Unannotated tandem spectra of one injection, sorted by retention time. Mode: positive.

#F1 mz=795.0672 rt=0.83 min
MZ: 174.053,308.130,451.039,540.008,622.032,644.012,645.011,711.918,729.936,731.933
height: 153,46,57,55,133,1000,148,114,115,58

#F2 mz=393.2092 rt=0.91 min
MZ: 149.023,270.948,300.978,319.190,335.159,393.208
height: 42,48,49,59,46,1000

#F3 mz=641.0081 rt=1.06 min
MZ: 290.926,352.944,455.988,477.993,518.008,538.012,540.006,582.020,602.024,603.014,617.961,619.971,637.974,638.954
height: 53,54,91,53,107,76,128,110,1000,107,56,94,58,66

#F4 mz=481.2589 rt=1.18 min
MZ: 337.198,481.262
height: 54,1000

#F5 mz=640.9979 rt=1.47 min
MZ: 270.124,337.201,339.217,393.973,455.980,518.005,538.013,540.014,541.004,582.014,599.960,601.911,602.022,603.031
height: 44,70,45,46,54,248,44,89,54,200,80,53,1000,243

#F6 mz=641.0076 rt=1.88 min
MZ: 309.947,455.989,518.005,520.010,538.009,540.005,582.015,602.023,603.027,617.973,619.949,637.972
height: 79,67,104,56,78,47,144,1000,190,46,50,96

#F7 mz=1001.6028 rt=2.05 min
MZ: 101.072,119.047,120.067,129.103,133.060,136.076,137.079,181.097,223.105,226.122,244.091,997.791,1001.601
height: 70,46,67,69,105,1000,59,49,66,77,98,51,283

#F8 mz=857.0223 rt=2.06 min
MZ: 98.980,110.071,136.074,156.075,187.112,188.120,213.085,235.117,237.107,263.139,264.142,273.137,310.142,312.162,322.152,324.179,334.142,337.203,350.144,352.162,353.172,372.147,381.214,393.200,400.201,418.214,421.178,421.700,446.209,464.215,465.213,492.222,552.278,577.273,792.358,843.402
height: 58,792,72,57,123,78,98,88,51,1000,109,133,57,88,76,60,67,134,113,155,55,67,68,54,50,58,65,55,63,53,66,183,53,97,90,70

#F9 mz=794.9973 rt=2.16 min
MZ: 110.071,155.082,183.079,209.105,235.116,263.141,264.142,280.141,283.140,284.101,310.139,311.136,322.149,350.139,352.126,372.164,382.176,395.170,400.195,415.232,421.181,443.210,464.207,492.223,528.240,539.996,577.280,580.257,622.020,655.282,695.292,705.340,729.940,731.935,764.343,792.333
height: 408,96,58,54,51,1000,164,68,74,51,138,179,55,85,94,65,99,56,155,55,84,58,72,70,47,46,48,53,53,94,46,51,148,54,50,119

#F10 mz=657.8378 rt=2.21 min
MZ: 110.070,111.075,127.084,129.103,130.108,155.081,157.096,181.106,195.078,197.127,209.103,213.088,227.114,235.118,242.146,252.138,263.139,264.140,310.138,312.161,324.128,337.207,350.148,352.124,381.207,382.189,393.189,421.186,459.228,464.221,466.227,492.221,602.032,627.286,629.329,634.298
height: 592,115,158,269,115,432,138,127,106,101,143,268,139,168,108,131,1000,153,155,113,95,96,122,164,146,101,106,169,111,103,250,174,97,120,99,122

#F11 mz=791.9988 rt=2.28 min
MZ: 110.071,155.082,213.089,235.121,263.138,264.143,283.139,310.137,311.138,322.150,350.147,367.162,372.168,382.181,400.198,421.183,421.700,443.204,464.215,492.219,527.743,528.241,577.278,577.779,615.796,616.299,634.299,655.280,705.338,764.349,770.747,771.080,780.078,780.413,780.751,792.001
height: 487,88,67,47,1000,187,78,169,130,59,70,45,69,61,49,66,69,87,128,76,133,105,130,105,95,59,43,74,58,47,45,73,62,71,73,229

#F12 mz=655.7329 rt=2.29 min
MZ: 104.052,110.070,115.084,120.082,127.084,155.082,181.140,185.090,188.112,201.063,213.088,235.119,246.091,254.153,255.148,262.163,263.140,264.141,273.119,284.159,287.148,310.141,322.152,350.146,352.125,372.171,395.170,400.197,415.198,421.184,423.164,443.202,464.220,466.229,492.218,549.259
height: 105,539,89,99,95,282,70,217,73,96,401,127,96,84,74,75,1000,189,74,84,121,170,76,107,90,126,78,115,72,188,85,121,103,95,163,93

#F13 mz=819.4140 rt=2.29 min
MZ: 86.095,110.071,127.082,141.105,155.080,195.099,262.131,263.138,264.139,301.130,310.141,322.154,332.135,344.162,350.141,367.163,372.173,382.174,393.181,400.196,415.195,418.210,421.184,443.189,464.226,465.225,492.228,493.221,549.242,622.023,655.279,705.318,764.352,772.409,792.341,793.347
height: 62,144,82,45,113,59,58,1000,97,50,179,69,53,47,52,125,60,60,54,89,52,45,91,68,131,58,81,53,60,50,86,49,48,45,161,58

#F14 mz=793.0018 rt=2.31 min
MZ: 110.071,155.083,213.086,235.119,263.138,264.143,273.134,283.141,301.129,310.139,311.135,322.150,350.146,352.126,367.161,372.166,382.181,400.198,421.185,421.700,443.206,464.216,492.219,527.742,528.243,577.275,577.776,615.797,616.290,655.282,705.339,770.751,771.085,780.074,780.413,780.744
height: 514,93,77,62,1000,165,51,79,49,178,132,52,74,56,48,51,66,52,60,84,89,118,104,211,129,113,107,73,59,98,57,64,59,55,55,59

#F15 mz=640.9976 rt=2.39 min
MZ: 393.980,455.980,518.001,540.000,542.009,562.015,582.014,602.021,602.311,603.025,619.956,622.038,637.981
height: 45,52,99,87,80,50,121,1000,44,159,64,41,83

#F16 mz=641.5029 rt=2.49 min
MZ: 290.932,332.226,337.196,339.211,393.971,413.981,456.003,537.994,540.008,562.012,582.025,602.025,603.026,622.022,637.961,639.966
height: 43,46,49,43,60,43,57,63,49,54,121,1000,73,42,49,152

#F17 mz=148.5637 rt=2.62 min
MZ: 87.084,139.054,140.053
height: 78,1000,261

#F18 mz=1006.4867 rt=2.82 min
MZ: 86.095,110.070,143.116,155.082,225.124,263.139,264.141,301.133,310.146,367.236,368.244,395.228,396.234,400.198,409.211,418.207,446.201,464.212,465.218,466.236,492.237,535.293,549.305,550.295,563.289,564.286,600.778,705.328,731.844,732.850,775.360,808.870,809.379,809.879,842.383,1006.493
height: 75,192,78,432,96,931,237,116,130,469,85,539,148,262,177,112,127,316,120,98,75,159,202,94,245,117,102,77,250,85,80,261,338,131,76,1000

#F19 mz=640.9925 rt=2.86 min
MZ: 248.975,268.995,337.206,337.266,339.219,355.267,455.985,518.006,519.001,537.998,540.016,541.997,562.017,581.972,582.013,602.020,603.021,617.963,619.957,637.981
height: 78,52,59,81,65,53,71,100,75,56,101,79,90,49,122,1000,121,51,112,89

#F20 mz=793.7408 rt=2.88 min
MZ: 101.070,169.092,169.129,183.148,185.051,185.091,197.129,211.143,213.087,214.091,225.117,228.167,230.111,231.062,284.126,298.180,302.134,310.099,328.118,339.202,340.207,399.148,425.132,443.142,466.262,486.167,502.285,514.179,602.018,711.921,717.404,729.934,763.934,764.377,764.427,764.942
height: 75,70,184,420,136,153,83,207,1000,157,74,139,250,118,628,72,77,99,95,369,76,67,114,233,70,70,75,354,65,67,75,86,151,61,141,93

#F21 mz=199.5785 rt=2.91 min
MZ: 96.939,112.956,113.105,128.947,135.945,139.054,165.069,166.078,176.980,178.063,183.027,184.032,185.025,187.027,196.075
height: 173,157,524,196,179,601,821,544,165,335,1000,514,214,339,194

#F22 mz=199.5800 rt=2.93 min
MZ: 84.082,93.069,113.107,113.965,116.950,139.054,140.049,159.027,165.068,166.051,166.072,177.056,178.062,179.066,182.019,182.996,183.025,184.026,185.026,187.021,194.066,196.077
height: 108,64,406,87,71,795,190,276,313,73,469,437,478,186,90,87,1000,356,67,214,91,481

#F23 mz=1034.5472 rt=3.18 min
MZ: 273.226,566.847,578.400,622.033,706.055,843.119,1034.557
height: 59,53,54,86,51,57,1000

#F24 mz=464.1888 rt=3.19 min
MZ: 137.061,161.059,203.071,204.074,288.159,289.160,290.172
height: 167,49,1000,162,982,179,40

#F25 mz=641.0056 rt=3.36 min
MZ: 102.093,120.987,209.091,317.162,337.211,339.214,371.962,373.961,395.978,455.984,460.988,505.134,517.997,539.998,563.169,582.018,583.024,602.020,603.022,604.012,617.963,619.951,637.977
height: 62,52,52,56,56,78,62,52,56,61,56,51,120,88,52,73,52,1000,130,50,54,80,58

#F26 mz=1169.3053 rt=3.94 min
MZ: 126.054,129.101,138.054,144.066,154.050,159.092,167.031,168.061,173.132,186.075,189.085,197.045,201.087,201.126,204.087,205.090,207.110,214.071,215.052,217.081,232.080,256.084,257.088,274.092,275.090,288.121,292.105,366.137,417.164,418.161,532.186,603.223,1026.556
height: 103,45,182,166,68,48,138,98,47,287,199,85,68,46,521,46,44,62,117,319,104,117,51,1000,62,97,304,107,47,44,61,45,60

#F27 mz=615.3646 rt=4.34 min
MZ: 113.025,115.080,119.089,121.108,129.089,131.084,133.100,171.120,185.125,201.165,213.165,215.178,217.190,227.184,229.191,237.175,241.194,253.195,255.208,295.242,303.233,323.269,334.157,335.163,337.207,339.225,349.289,367.306,385.264,385.307,386.310,401.308,403.313,404.322
height: 51,48,43,44,55,54,58,48,59,61,66,47,60,108,41,44,49,109,159,64,44,90,46,70,51,50,169,239,75,1000,180,55,164,49

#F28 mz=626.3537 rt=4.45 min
MZ: 414.299,540.007,541.008,622.030,623.031,624.031
height: 92,49,121,52,1000,311

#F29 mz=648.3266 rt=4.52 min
MZ: 137.089,146.991,339.219,455.293,472.303,473.301,474.276,532.062
height: 55,49,65,95,1000,316,55,57

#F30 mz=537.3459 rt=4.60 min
MZ: 110.070,111.073,156.077,157.078,319.242,337.253,338.260,492.324,493.327,510.331,511.337,528.344
height: 353,44,1000,74,67,101,46,363,104,214,61,201

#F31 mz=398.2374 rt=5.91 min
MZ: 81.070,115.961,116.964,133.969,148.961,149.992,159.973,196.074,204.972,229.921,247.937,267.940,285.950,287.975,313.210,316.945,321.207,329.949,337.210,339.214,339.823,340.238,355.175,375.955,393.987,398.237
height: 20,129,28,40,38,23,27,25,31,36,64,25,47,26,24,22,33,26,65,67,21,21,21,33,31,1000

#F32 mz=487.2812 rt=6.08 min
MZ: 86.101,103.077,104.106,105.072,146.983,184.074,216.981,228.985,254.998,255.224,285.243,301.104,334.966,339.216,376.025,431.217,432.223,450.236,450.296
height: 50,73,532,60,229,150,60,58,64,50,361,55,71,72,51,1000,55,61,152

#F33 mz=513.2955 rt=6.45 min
MZ: 86.099,104.106,105.112,146.982,184.073,216.975,237.220,240.097,311.183,311.257,334.954,417.164,447.182,457.231,458.242,476.250,476.313,477.331
height: 45,624,71,280,186,123,46,68,60,360,44,42,146,1000,54,49,187,41

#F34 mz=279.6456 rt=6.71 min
MZ: 86.092,93.069,97.966,98.985,104.106,110.976,112.989,118.919,124.999,128.986,136.931,140.925,143.004,151.007,154.942,162.945,166.063,172.951,174.955,180.957,181.025,182.029,184.074,185.076,189.045,190.964,192.956,198.964,201.043,201.925,203.936,210.970,216.978,228.976,239.997,240.100
height: 47,55,68,108,113,159,132,94,422,106,322,62,58,49,240,167,65,283,58,53,170,49,1000,98,76,282,92,141,59,67,50,66,228,137,62,185

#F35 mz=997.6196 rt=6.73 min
MZ: 184.073,185.077,520.339,521.342,542.321
height: 1000,75,475,157,49

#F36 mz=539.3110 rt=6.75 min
MZ: 86.097,104.105,109.100,119.083,121.102,137.098,146.982,181.025,184.073,240.101,263.232,319.195,337.207,337.274,338.273,359.260,473.199,483.248,484.260
height: 99,147,88,47,64,47,1000,41,162,288,40,54,178,857,49,68,68,504,41

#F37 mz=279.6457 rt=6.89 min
MZ: 86.096,98.982,104.106,112.991,118.920,124.997,131.002,135.922,136.930,149.013,154.942,162.946,163.014,166.063,172.952,180.957,181.025,184.073,185.077,190.962,192.959,198.969,210.967,216.979,228.977
height: 61,40,461,100,160,234,118,65,234,52,221,250,46,91,222,180,48,1000,63,175,107,289,117,261,148

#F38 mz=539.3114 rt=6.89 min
MZ: 86.096,104.107,146.982,184.073,240.100,319.194,337.206,337.273,473.197,483.248,484.251,502.328,503.332
height: 50,475,216,123,72,50,107,219,141,1000,53,129,59

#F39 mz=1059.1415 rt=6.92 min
MZ: 104.107,483.248,484.251,520.340,534.354,539.315,542.321,543.325
height: 439,415,76,62,53,40,1000,197

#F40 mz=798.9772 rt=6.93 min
MZ: 104.107,105.111,184.074,240.099,337.271,473.196,483.247,484.254,502.328,520.338,539.318,542.321,543.328
height: 1000,55,174,46,86,78,354,78,152,89,57,210,56

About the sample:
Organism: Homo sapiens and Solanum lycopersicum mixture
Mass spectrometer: maXis
Sample: extract: 70/30 methanol/water, SPE Oasis HLB; serum percent: 100; material: mixture of human serum (NIST SRM 1950), human fecal extracts and tomato seedling extract
Title: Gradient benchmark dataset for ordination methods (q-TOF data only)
